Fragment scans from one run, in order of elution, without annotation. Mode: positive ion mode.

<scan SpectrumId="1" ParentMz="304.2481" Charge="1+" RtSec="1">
<mass_to_charge>53.003 55.055 69.070 83.086 111.117 199.168</mass_to_charge>
<y>46 105 697 32 1000 123</y>
</scan>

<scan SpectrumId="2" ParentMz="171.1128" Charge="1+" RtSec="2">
<mass_to_charge>55.054 57.057 58.941 72.045 83.085 84.080 89.071 98.096 108.080 108.961 111.092 112.076 125.108 126.092 142.086 150.918 154.087 171.113</mass_to_charge>
<y>85 81 15 246 68 68 128 20 82 14 18 31 1000 19 39 15 16 869</y>
</scan>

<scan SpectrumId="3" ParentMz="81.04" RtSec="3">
<mass_to_charge>53.998 54.034 65.000 71.099</mass_to_charge>
<y>401 1000 16 22</y>
</scan>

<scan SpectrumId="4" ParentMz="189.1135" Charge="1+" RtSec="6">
<mass_to_charge>57.921 62.982 64.927 66.034 66.917 107.060 123.965 148.086 189.113</mass_to_charge>
<y>31 77 149 471 31 1000 40 359 790</y>
</scan>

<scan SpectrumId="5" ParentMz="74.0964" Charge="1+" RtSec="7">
<mass_to_charge>51.881 54.750 57.045 69.892 74.096</mass_to_charge>
<y>20 29 522 21 1000</y>
</scan>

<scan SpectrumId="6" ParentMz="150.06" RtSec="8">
<mass_to_charge>51.069 94.065 122.060</mass_to_charge>
<y>38 376 1000</y>
</scan>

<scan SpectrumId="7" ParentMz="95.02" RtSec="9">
<mass_to_charge>53.998 54.034 67.029 68.050</mass_to_charge>
<y>1000 907 20 93</y>
</scan>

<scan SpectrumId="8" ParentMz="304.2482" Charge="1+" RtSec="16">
<mass_to_charge>53.003 55.055 57.070 69.070 71.049 83.086 111.116 199.168</mass_to_charge>
<y>74 142 22 895 23 30 1000 140</y>
</scan>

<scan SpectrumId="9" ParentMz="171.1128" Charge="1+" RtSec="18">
<mass_to_charge>55.054 56.050 57.057 69.070 72.045 83.086 84.081 89.071 108.080 110.084 112.076 125.108 153.103 154.087 171.113</mass_to_charge>
<y>105 15 74 25 260 31 75 124 102 18 34 1000 18 29 925</y>
</scan>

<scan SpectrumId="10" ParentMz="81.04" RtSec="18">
<mass_to_charge>53.998 54.034</mass_to_charge>
<y>380 1000</y>
</scan>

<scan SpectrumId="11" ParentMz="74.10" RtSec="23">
<mass_to_charge>51.822 53.985 55.260 57.045 57.070 60.139 74.096</mass_to_charge>
<y>16 16 19 372 21 17 1000</y>
</scan>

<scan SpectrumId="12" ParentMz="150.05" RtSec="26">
<mass_to_charge>52.980 69.892 94.065 122.060</mass_to_charge>
<y>44 47 471 1000</y>
</scan>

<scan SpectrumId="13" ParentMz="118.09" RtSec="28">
<mass_to_charge>58.065 59.073 60.028 62.082 65.051 67.006</mass_to_charge>
<y>1000 384 133 143 140 141</y>
</scan>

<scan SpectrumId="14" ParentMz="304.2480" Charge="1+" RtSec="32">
<mass_to_charge>53.003 55.055 69.070 71.049 83.086 111.116 199.169</mass_to_charge>
<y>65 139 805 15 31 1000 138</y>
</scan>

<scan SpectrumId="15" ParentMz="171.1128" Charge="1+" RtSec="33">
<mass_to_charge>55.023 55.055 57.057 69.070 72.045 83.086 84.081 89.071 94.962 108.080 110.084 112.076 114.091 125.108 126.092 132.172 147.937 154.087 168.175 171.113</mass_to_charge>
<y>13 69 93 21 233 60 80 84 13 90 17 20 17 1000 17 17 15 32 14 782</y>
</scan>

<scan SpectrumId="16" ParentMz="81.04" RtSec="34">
<mass_to_charge>53.998 54.034</mass_to_charge>
<y>446 1000</y>
</scan>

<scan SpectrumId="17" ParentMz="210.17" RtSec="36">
<mass_to_charge>57.034 59.049 68.882 117.090 128.954 150.067 152.007 168.076 169.035 193.142</mass_to_charge>
<y>23 1000 23 252 43 131 44 150 26 40</y>
</scan>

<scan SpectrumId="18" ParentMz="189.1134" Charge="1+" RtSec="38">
<mass_to_charge>62.982 64.927 66.034 107.060 138.816 148.087 189.113</mass_to_charge>
<y>70 38 401 1000 34 351 741</y>
</scan>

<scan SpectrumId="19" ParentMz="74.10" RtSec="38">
<mass_to_charge>57.045 57.884 74.096</mass_to_charge>
<y>321 15 1000</y>
</scan>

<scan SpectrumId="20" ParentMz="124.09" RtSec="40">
<mass_to_charge>72.729 73.608 74.224 80.444 83.060 124.087</mass_to_charge>
<y>30 32 28 30 244 1000</y>
</scan>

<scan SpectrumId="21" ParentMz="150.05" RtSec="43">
<mass_to_charge>91.054 94.065 122.060</mass_to_charge>
<y>47 338 1000</y>
</scan>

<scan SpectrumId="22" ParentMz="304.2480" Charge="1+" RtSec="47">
<mass_to_charge>53.002 55.054 69.070 71.049 83.085 111.116 199.169</mass_to_charge>
<y>61 111 833 23 34 1000 146</y>
</scan>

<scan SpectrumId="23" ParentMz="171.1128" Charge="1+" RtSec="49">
<mass_to_charge>55.054 57.057 69.070 72.045 83.085 84.081 89.071 108.080 108.892 110.084 112.076 125.108 142.086 154.087 171.113</mass_to_charge>
<y>77 59 15 214 29 74 96 60 15 14 22 1000 21 18 814</y>
</scan>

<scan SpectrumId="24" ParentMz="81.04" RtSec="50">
<mass_to_charge>53.998 54.034 63.016 66.998</mass_to_charge>
<y>482 1000 23 25</y>
</scan>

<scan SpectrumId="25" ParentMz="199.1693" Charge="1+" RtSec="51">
<mass_to_charge>53.003 55.055 57.070 69.070 83.085 111.116 158.155</mass_to_charge>
<y>95 172 20 1000 29 758 105</y>
</scan>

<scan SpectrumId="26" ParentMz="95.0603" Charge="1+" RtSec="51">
<mass_to_charge>53.998 54.034 59.049 67.029 68.050 77.027 95.060</mass_to_charge>
<y>1000 856 12 24 24 12 278</y>
</scan>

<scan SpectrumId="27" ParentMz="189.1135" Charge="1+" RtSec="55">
<mass_to_charge>61.960 62.982 64.927 66.034 106.904 107.060 148.087 189.112</mass_to_charge>
<y>33 161 55 365 56 1000 437 772</y>
</scan>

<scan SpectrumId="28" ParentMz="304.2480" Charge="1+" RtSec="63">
<mass_to_charge>53.003 55.055 69.070 71.049 83.085 89.059 111.116 199.168</mass_to_charge>
<y>51 121 719 23 28 11 1000 122</y>
</scan>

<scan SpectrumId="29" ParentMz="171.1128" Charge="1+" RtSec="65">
<mass_to_charge>55.055 57.057 59.953 72.044 83.086 84.081 89.071 91.944 108.080 108.952 112.076 119.888 125.108 142.086 147.039 154.087 171.113</mass_to_charge>
<y>95 114 16 252 38 71 124 15 73 19 27 15 1000 24 18 22 782</y>
</scan>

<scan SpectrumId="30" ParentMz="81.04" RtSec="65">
<mass_to_charge>53.998 54.034 65.985</mass_to_charge>
<y>408 1000 20</y>
</scan>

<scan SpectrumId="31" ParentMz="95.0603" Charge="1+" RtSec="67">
<mass_to_charge>50.000 53.998 54.034 55.042 67.029 68.050 76.942 95.060</mass_to_charge>
<y>14 1000 864 13 30 40 15 348</y>
</scan>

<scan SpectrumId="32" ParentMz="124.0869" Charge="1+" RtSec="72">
<mass_to_charge>80.109 83.061 96.045 107.060 124.086</mass_to_charge>
<y>29 154 45 42 1000</y>
</scan>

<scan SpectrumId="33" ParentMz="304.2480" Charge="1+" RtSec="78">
<mass_to_charge>53.003 55.055 57.070 69.070 71.049 83.086 111.116 199.168</mass_to_charge>
<y>42 107 10 748 10 27 1000 142</y>
</scan>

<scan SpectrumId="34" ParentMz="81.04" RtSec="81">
<mass_to_charge>53.998 54.034</mass_to_charge>
<y>414 1000</y>
</scan>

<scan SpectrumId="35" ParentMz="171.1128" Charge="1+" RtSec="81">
<mass_to_charge>55.055 57.057 69.070 72.044 83.086 84.081 89.071 91.048 108.080 112.076 125.108 142.086 154.087 171.113</mass_to_charge>
<y>81 98 28 248 33 99 97 17 80 33 1000 17 31 771</y>
</scan>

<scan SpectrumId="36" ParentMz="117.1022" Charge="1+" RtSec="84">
<mass_to_charge>56.900 59.049 72.045 74.096 100.075 117.103</mass_to_charge>
<y>52 138 658 1000 463 137</y>
</scan>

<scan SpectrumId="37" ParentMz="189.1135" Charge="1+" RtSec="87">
<mass_to_charge>62.982 64.927 66.034 87.019 103.986 107.060 124.968 148.087 189.112</mass_to_charge>
<y>61 44 407 30 29 1000 30 416 531</y>
</scan>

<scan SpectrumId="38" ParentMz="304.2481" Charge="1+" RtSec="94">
<mass_to_charge>53.003 55.055 57.070 69.070 71.049 83.086 111.117 199.171</mass_to_charge>
<y>47 104 12 707 13 28 1000 112</y>
</scan>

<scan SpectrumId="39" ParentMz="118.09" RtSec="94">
<mass_to_charge>58.065 59.073 77.030 96.086 114.992</mass_to_charge>
<y>1000 675 146 158 180</y>
</scan>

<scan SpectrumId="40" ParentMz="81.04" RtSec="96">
<mass_to_charge>53.998 54.034</mass_to_charge>
<y>422 1000</y>
</scan>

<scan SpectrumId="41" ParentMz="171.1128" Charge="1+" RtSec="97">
<mass_to_charge>55.054 57.058 57.060 72.044 78.871 83.086 84.081 87.019 89.071 93.990 108.080 112.076 114.091 125.108 171.113</mass_to_charge>
<y>59 98 13 173 14 34 89 14 101 14 76 31 31 1000 760</y>
</scan>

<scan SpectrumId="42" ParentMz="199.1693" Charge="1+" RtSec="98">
<mass_to_charge>50.950 53.003 55.055 57.070 69.070 71.049 74.096 83.085 111.116 158.155</mass_to_charge>
<y>14 76 160 16 1000 16 19 32 691 85</y>
</scan>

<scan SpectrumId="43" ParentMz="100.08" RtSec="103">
<mass_to_charge>55.055 58.029 79.031 83.086</mass_to_charge>
<y>688 205 140 1000</y>
</scan>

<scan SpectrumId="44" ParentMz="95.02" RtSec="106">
<mass_to_charge>53.998 54.034 68.050 72.878</mass_to_charge>
<y>1000 784 38 15</y>
</scan>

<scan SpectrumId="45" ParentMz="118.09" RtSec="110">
<mass_to_charge>58.065 59.073 97.013 114.143</mass_to_charge>
<y>1000 571 131 136</y>
</scan>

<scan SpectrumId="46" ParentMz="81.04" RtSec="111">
<mass_to_charge>53.998 54.034</mass_to_charge>
<y>337 1000</y>
</scan>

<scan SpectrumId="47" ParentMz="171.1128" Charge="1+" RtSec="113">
<mass_to_charge>55.055 57.057 58.065 67.054 69.070 72.045 83.085 84.081 89.071 108.080 110.085 112.076 114.091 125.108 125.936 126.091 128.085 133.137 147.860 154.087 171.113</mass_to_charge>
<y>73 106 13 11 18 174 20 94 129 79 14 24 20 1000 13 26 12 14 13 16 742</y>
</scan>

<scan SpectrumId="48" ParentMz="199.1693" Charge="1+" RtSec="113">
<mass_to_charge>53.003 54.930 55.055 57.070 58.977 65.886 67.054 69.070 71.049 74.096 111.117 158.155</mass_to_charge>
<y>105 15 137 30 15 13 16 1000 15 24 731 95</y>
</scan>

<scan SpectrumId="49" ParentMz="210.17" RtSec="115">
<mass_to_charge>57.034 59.049 64.908 117.090 128.954 139.123 150.065 152.007 168.077 169.033 193.145</mass_to_charge>
<y>36 1000 26 269 168 34 121 125 224 48 117</y>
</scan>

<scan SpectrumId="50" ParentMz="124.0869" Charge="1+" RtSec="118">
<mass_to_charge>50.940 83.060 96.044 124.086</mass_to_charge>
<y>29 188 35 1000</y>
</scan>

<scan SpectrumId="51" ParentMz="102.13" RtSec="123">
<mass_to_charge>57.045 58.065 61.040 74.096 102.128</mass_to_charge>
<y>48 202 954 257 1000</y>
</scan>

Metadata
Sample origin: Homo sapiens
Mass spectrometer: Q Exactive
Smoking: NonSmoker
Extract: chloroform/methanol/water (1:3:1)
Method: pHILIC, Q Exactive, positive mode MS/MS
Clinical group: resistant hypertension patients
Material: urine
Title: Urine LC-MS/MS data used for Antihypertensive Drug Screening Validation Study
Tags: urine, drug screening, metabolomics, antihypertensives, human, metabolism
